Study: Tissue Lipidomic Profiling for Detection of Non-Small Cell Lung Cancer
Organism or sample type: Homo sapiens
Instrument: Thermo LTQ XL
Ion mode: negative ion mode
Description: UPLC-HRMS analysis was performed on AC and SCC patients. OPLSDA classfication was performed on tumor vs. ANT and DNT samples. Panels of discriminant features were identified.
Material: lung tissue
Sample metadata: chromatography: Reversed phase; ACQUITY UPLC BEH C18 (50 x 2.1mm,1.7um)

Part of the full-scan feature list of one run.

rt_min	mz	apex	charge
0.44	625.3833	5.4e6	-
0.44	549.1664	1.8e6	-
0.44	273.0377	9.1e5	-
0.44	503.1610	6.3e5	-
0.45	279.0383	4.4e7	1
0.45	124.0058	3.3e7	1
0.45	215.0318	3.2e7	1
0.45	112.9840	2.1e7	1
0.45	357.0545	1.4e7	-
0.45	128.0338	9.0e6	-
0.45	377.0849	8.5e6	1
0.45	217.0474	7.3e6	-
0.45	539.1375	5.9e6	1
0.45	256.0587	4.4e6	-
0.45	245.0425	3.2e6	-
0.45	303.0496	2.5e6	-
0.45	330.0461	2.5e6	-
0.45	189.0393	2.5e6	-
0.45	129.0170	2.4e6	-
0.45	191.0186	2.4e6	-
0.45	219.0445	2.4e6	-
0.45	286.0596	1.7e6	-
0.45	258.0581	1.5e6	-
0.45	308.0982	1.5e6	-
0.45	199.0367	1.4e6	-
0.45	701.1905	1.1e6	-
0.45	181.9939	9.8e5	-
0.45	172.0240	9.6e5	-
0.45	455.1013	9.5e5	-
0.45	305.0465	7.0e5	-
0.45	302.0659	6.9e5	-
0.45	214.0476	6.9e5	-
0.45	275.0534	6.7e5	-
0.45	239.1141	5.9e5	-
0.49	267.0729	1.9e7	1
0.49	243.0615	1.9e7	1
0.49	146.0444	1.1e7	1
0.49	248.9597	7.7e6	-
0.49	145.0604	7.1e6	1
0.49	167.0197	5.3e6	1
0.49	181.9648	4.4e6	-
0.49	151.0247	3.7e6	-
0.49	293.0485	3.2e6	-
0.49	268.8003	3.0e6	-
0.49	259.9815	2.5e6	-
0.49	187.0059	2.3e6	1
0.49	284.7742	2.0e6	-
0.49	276.8320	1.6e6	-
0.49	278.8291	1.5e6	-
0.49	126.9035	1.5e6	-
0.49	294.8031	1.5e6	-
0.49	266.8033	1.5e6	-
0.49	270.7974	1.5e6	-
0.49	286.7713	1.5e6	-
0.49	183.9618	1.4e6	-
0.49	228.9020	1.4e6	-
0.49	288.8579	1.3e6	-
0.49	334.0751	1.2e6	-
0.49	150.8852	1.2e6	-
0.49	152.8822	1.2e6	-
0.49	208.8442	1.2e6	-
0.49	282.7770	1.2e6	-
0.49	280.8261	1.2e6	-
0.49	286.8608	1.1e6	-
0.49	296.8896	1.1e6	-
0.49	218.8731	1.1e6	-
0.49	210.8412	1.1e6	-
0.49	271.0034	1.1e6	-
0.49	293.0774	8.8e5	-
0.49	131.0447	8.7e5	-
0.49	304.8320	8.7e5	-
0.49	190.0532	8.5e5	-
0.49	130.0494	8.3e5	-
0.49	218.1023	7.9e5	-
0.49	292.8060	7.7e5	-
0.49	142.9971	7.6e5	-
0.49	367.1047	7.5e5	-
0.49	173.0079	7.4e5	-
0.49	302.7455	7.1e5	-
0.49	101.0228	6.9e5	-
0.49	299.9185	6.7e5	-
0.49	296.8003	6.5e5	-
0.49	373.8124	6.5e5	-
0.49	298.7511	6.4e5	-
0.49	154.8794	5.9e5	-
0.53	187.0408	1.2e8	-
0.53	186.0444	3.1e7	-
0.53	246.9498	2.8e7	-
0.53	135.0298	2.0e7	-
0.53	269.0873	1.5e7	-
0.53	333.0935	1.5e7	1
0.53	224.9983	1.3e7	1
0.53	277.0729	7.9e6	-
0.53	181.0705	5.7e6	1
0.53	179.0548	4.7e6	1
0.53	201.0565	4.0e6	-
0.53	118.0494	2.8e6	-
0.53	310.1138	2.8e6	1
0.53	216.0480	2.0e6	1
0.53	171.0625	1.9e6	-
0.53	164.0703	1.7e6	-
0.53	203.0195	1.6e6	-
0.53	204.0035	1.5e6	-
0.53	289.0672	1.1e6	-
0.53	240.0481	1.1e6	-
0.53	273.0797	1.0e6	-
0.53	108.9003	8.7e5	-
0.53	387.0378	8.6e5	-
0.53	250.9478	8.4e5	-
0.53	302.8348	8.0e5	-
0.53	244.9075	7.6e5	-
0.53	230.8990	7.5e5	-
0.53	272.9287	7.5e5	-
0.53	312.8637	7.2e5	-
0.53	110.8974	7.2e5	-
0.53	215.0721	6.6e5	-
0.53	301.9157	6.5e5	-
0.53	285.9415	6.3e5	-
0.53	325.0316	6.3e5	-
0.53	340.9161	6.0e5	-
0.53	161.9926	5.9e5	-
0.53	176.0084	5.8e5	-
0.53	243.9569	5.6e5	-
0.56	201.0370	4.2e7	1
0.56	157.0104	1.4e7	1
0.56	146.9816	1.1e7	1
0.56	236.0202	4.5e6	-
0.56	230.0638	3.4e6	1
0.56	225.0607	2.6e6	-
0.56	225.9856	2.5e6	-
0.56	168.0264	2.3e6	-
0.56	282.0837	1.6e6	-
0.56	161.0442	1.5e6	-
0.56	241.9595	1.5e6	-
0.56	119.0334	1.1e6	-
0.56	431.1399	1.1e6	-
0.56	192.9887	9.6e5	-
0.56	354.1633	9.6e5	-
0.56	170.9429	9.1e5	-
0.56	209.0657	7.1e5	-
0.56	409.1778	7.0e5	-
0.56	322.8924	6.6e5	-
0.56	180.0653	6.5e5	-
0.56	189.9876	5.9e5	-
0.56	356.8899	5.7e5	-
0.56	197.9387	5.6e5	-
0.58	102.9552	2.3e6	-
0.58	111.0184	2.0e6	-
0.58	238.9309	1.7e6	-
0.58	257.0748	1.7e6	-
0.58	191.9937	1.4e6	-
0.58	217.0111	1.3e6	-
0.58	162.9556	1.1e6	-
0.58	127.0498	7.2e5	-
0.58	211.9697	7.0e5	-
0.58	104.0337	6.8e5	-
0.58	298.8866	6.7e5	-
0.58	464.2363	6.6e5	-
0.58	247.0435	5.9e5	-
0.60	207.1016	1.6e6	1
0.60	130.0858	1.6e6	-
0.60	104.9522	1.2e6	-
0.60	172.9845	9.9e5	-
0.60	213.0483	9.6e5	-
0.60	136.0331	9.3e5	-
0.60	200.0601	9.2e5	-
0.60	227.9826	7.9e5	-
0.60	138.0182	7.8e5	-
0.60	335.0604	5.9e5	-
0.60	206.0005	5.8e5	-
0.62	353.1600	5.0e6	-
0.62	515.0870	1.7e6	1
0.62	236.0143	1.2e6	-
0.62	464.2756	1.0e6	1
0.62	465.0255	9.7e5	-
0.62	150.0407	9.5e5	-
0.62	254.9049	8.8e5	-
0.62	163.1115	8.2e5	-
0.62	292.9861	8.1e5	-
0.62	306.9185	6.9e5	-
0.62	117.0541	6.5e5	-
0.62	251.9885	6.2e5	-
0.62	526.1063	5.8e5	-
0.62	240.9723	5.6e5	-
0.63	132.0287	2.7e6	1
0.63	180.9718	2.1e6	-
0.63	419.2065	1.2e6	1
0.63	264.9337	8.9e5	-
0.63	113.0228	5.9e5	-
0.63	266.0754	5.8e5	-
0.65	461.0324	2.4e6	1
0.65	471.0608	1.6e6	1
0.65	103.0384	1.4e6	-
0.65	267.1133	1.2e6	-
0.65	395.2430	7.7e5	-
0.67	199.0918	1.2e6	-
0.67	517.0839	1.1e6	1
0.67	128.9580	7.4e5	-
0.67	121.0279	6.1e5	-
0.71	666.0592	8.3e7	1
0.71	265.1473	6.1e6	1
0.71	664.0636	4.4e6	1
0.71	173.1030	2.2e6	1
0.71	131.0811	9.1e5	-
0.74	233.1538	1.6e6	1
0.78	619.2881	3.9e6	1
0.78	154.0607	3.9e6	-
0.78	309.1735	1.5e6	1
0.78	555.2718	1.5e6	1
0.78	140.0103	1.3e6	-
0.78	132.8663	1.1e6	-
0.81	531.2715	1.3e6	1
0.81	353.1997	1.1e6	1
0.81	595.2880	1.1e6	1
0.81	168.0417	1.0e6	-
0.81	397.2255	6.5e5	-
0.81	134.8634	6.2e5	-
0.83	293.1787	7.8e6	1
0.83	507.2716	6.0e6	1
0.83	319.2272	2.2e6	1
0.83	524.2768	1.9e6	1
0.83	325.1837	1.2e6	1
0.83	259.0217	9.1e5	-
0.83	228.0633	7.1e5	-
0.85	250.1441	4.5e6	1
0.85	588.3298	2.6e6	1
0.85	132.8663	1.1e6	-
0.87	538.3140	1.3e6	1
0.87	533.2875	8.0e5	1
0.87	133.0126	6.0e5	-
0.89	500.2773	7.5e6	1
0.89	140.0103	1.1e6	-
0.89	557.2871	9.3e5	1
0.89	158.9771	7.3e5	-
0.91	564.3297	5.1e6	1
0.91	571.2879	4.9e6	1
0.91	476.2773	3.1e6	1
0.91	496.2670	7.3e5	1
0.91	401.1414	6.7e5	1
0.94	597.3037	2.6e6	1
0.94	522.2826	2.6e6	1
0.94	337.2048	1.5e6	1
0.94	526.2928	1.0e6	1
0.94	559.3032	8.6e5	1
0.98	483.2719	1.8e7	1
0.98	489.2763	2.5e6	1
0.98	473.2815	1.3e6	1
0.98	255.2321	9.6e5	1
0.98	381.2307	7.3e5	-
0.98	388.2519	6.5e5	-
0.98	444.3321	6.5e5	1
0.98	477.2452	5.9e5	1
1.01	509.2873	1.4e7	1
1.05	608.3174	1.2e6	1
1.05	460.2823	7.4e5	1
1.05	295.2271	6.0e5	1
1.05	281.2478	5.6e5	1
1.07	540.3298	4.7e7	1
1.07	584.3559	3.3e6	1
1.07	480.3091	2.0e6	1
1.07	1035.6622	8.7e5	1
1.09	452.2774	2.7e7	1
1.09	566.3453	1.1e7	1
1.09	691.3974	2.3e6	1
1.09	528.3083	1.7e6	1
1.09	321.2098	1.6e6	1
1.09	655.4205	1.6e6	1
1.09	769.4131	1.2e6	1
1.09	947.6096	8.5e5	1
1.09	610.3713	7.1e5	1
1.09	585.3038	6.2e5	1
1.09	133.9980	5.7e5	-
1.10	497.2873	6.3e5	-
1.13	973.6240	6.0e5	1
1.14	478.2929	2.2e7	1
1.14	592.3612	1.1e6	1
1.14	140.0102	8.8e5	-
1.18	524.3339	1.4e6	1
1.18	133.9980	5.8e5	-
1.22	504.3086	1.2e6	1
1.22	145.9981	6.2e5	-
1.25	599.3196	4.8e7	1
1.25	436.2824	2.6e7	1
1.25	524.2982	1.6e7	1
1.25	526.3503	2.2e6	1
1.25	554.3451	1.4e6	1
1.25	390.2675	1.3e6	1
1.25	134.0160	6.3e5	-
1.28	552.3659	1.2e6	1
1.30	511.3029	1.1e7	-
1.30	466.2927	2.0e6	-
1.30	438.2995	1.4e6	1
1.30	140.0103	7.8e5	-
1.32	462.2981	7.5e6	1
1.36	467.2961	5.7e5	1
1.45	568.3610	3.2e7	1
1.45	612.3870	1.4e6	1
1.45	508.3398	1.1e6	1
1.48	271.2272	1.4e7	1
1.48	451.2823	3.4e6	-
1.48	512.3062	3.0e6	1
1.48	327.2323	2.7e6	1
1.48	297.2427	2.3e6	1
1.48	118.0031	1.4e6	-
1.48	642.3613	1.2e6	1
1.48	488.3137	8.5e5	-
1.48	425.3261	6.5e5	1
1.48	147.0283	6.2e5	-
1.48	1091.7242	6.0e5	1
1.52	133.0127	2.5e7	1
1.52	303.2323	1.6e7	1
1.52	419.2560	8.3e6	1
1.52	450.2981	6.3e6	1
1.52	112.9839	5.2e6	1
1.52	124.9977	3.4e6	1
1.52	132.0286	2.4e6	-
1.52	115.0020	2.2e6	1
1.52	369.3001	1.8e6	1
1.52	293.1752	1.6e6	1
1.52	231.9307	1.6e6	-
1.52	439.3418	1.3e6	1
1.52	391.2846	1.3e6	1
1.52	321.2099	9.3e5	1
1.52	349.2411	8.4e5	1
1.52	437.3264	7.7e5	1
1.52	187.9406	7.5e5	-
1.52	126.9689	7.2e5	-
1.52	509.3833	5.8e5	-
1.54	480.3086	2.1e8	1
1.54	135.0282	2.7e6	-
1.54	1003.6720	1.9e6	1
1.54	419.3157	1.6e6	1
1.54	465.3579	1.2e6	1
1.54	133.9980	1.0e6	-
1.54	519.4046	9.6e5	-
1.54	443.3152	9.4e5	-
1.54	195.0498	7.9e5	-
1.54	539.3339	7.8e5	-
1.54	511.3985	7.7e5	1
1.54	453.3576	7.1e5	1
1.54	313.2380	6.2e5	-
1.54	535.3991	5.8e5	1
1.54	120.0778	5.8e5	-
1.54	339.1992	5.7e5	1
1.56	285.2428	3.5e6	1
1.56	342.2464	2.1e6	1
1.56	961.6247	1.8e6	1
1.56	146.0443	1.6e6	-
1.56	283.2630	9.7e5	1
1.56	145.9981	8.3e5	1
1.56	191.0185	7.5e5	-
1.56	491.3730	6.2e5	1
1.58	506.3236	3.1e6	1
1.58	427.2859	1.3e6	1
1.58	480.3374	9.0e5	-
1.60	463.3418	2.2e6	1
1.60	265.1472	1.1e6	-
1.60	517.3887	7.6e5	-
1.62	355.3211	5.0e6	1
1.62	435.2873	2.0e6	-
1.62	421.3318	1.1e6	1
1.62	279.2321	8.5e5	1
1.62	471.2753	6.8e5	1
1.62	126.9034	6.4e5	-
1.62	354.3006	6.3e5	-
1.62	433.3312	5.8e5	1
1.65	461.1151	1.1e6	1
1.65	447.3482	8.4e5	-
1.69	445.3314	5.4e6	1
1.69	537.4148	3.6e6	1
1.69	403.2616	2.7e6	1
1.69	467.3733	2.0e6	1
1.69	507.1203	1.4e6	1
1.69	329.2480	1.2e6	-
1.72	418.2988	1.2e6	1
1.72	437.3031	1.1e6	1
1.72	174.9548	5.8e5	-
1.75	444.3145	6.3e5	1
1.77	464.3139	2.7e7	1
1.77	554.3817	8.7e5	1
1.89	299.2585	4.0e6	1
1.89	466.3310	1.4e6	1
1.96	135.0297	8.9e5	-
2.03	132.0287	9.6e5	-
2.05	507.3135	8.9e5	1
2.09	467.3733	9.9e5	1
2.09	436.2822	7.4e5	1
2.09	331.2637	6.8e5	1
2.13	112.9840	3.5e6	-
2.13	447.3473	1.9e6	1
2.13	473.3627	1.5e6	1
2.13	539.4308	1.1e6	1
2.13	593.4780	1.1e6	1
2.13	423.3474	9.0e5	1
2.13	231.9308	8.6e5	-
2.13	449.3634	7.2e5	1
2.13	478.3293	7.0e5	1
2.13	493.3891	6.8e5	1
2.13	133.9981	6.6e5	1
2.13	397.3314	6.5e5	1
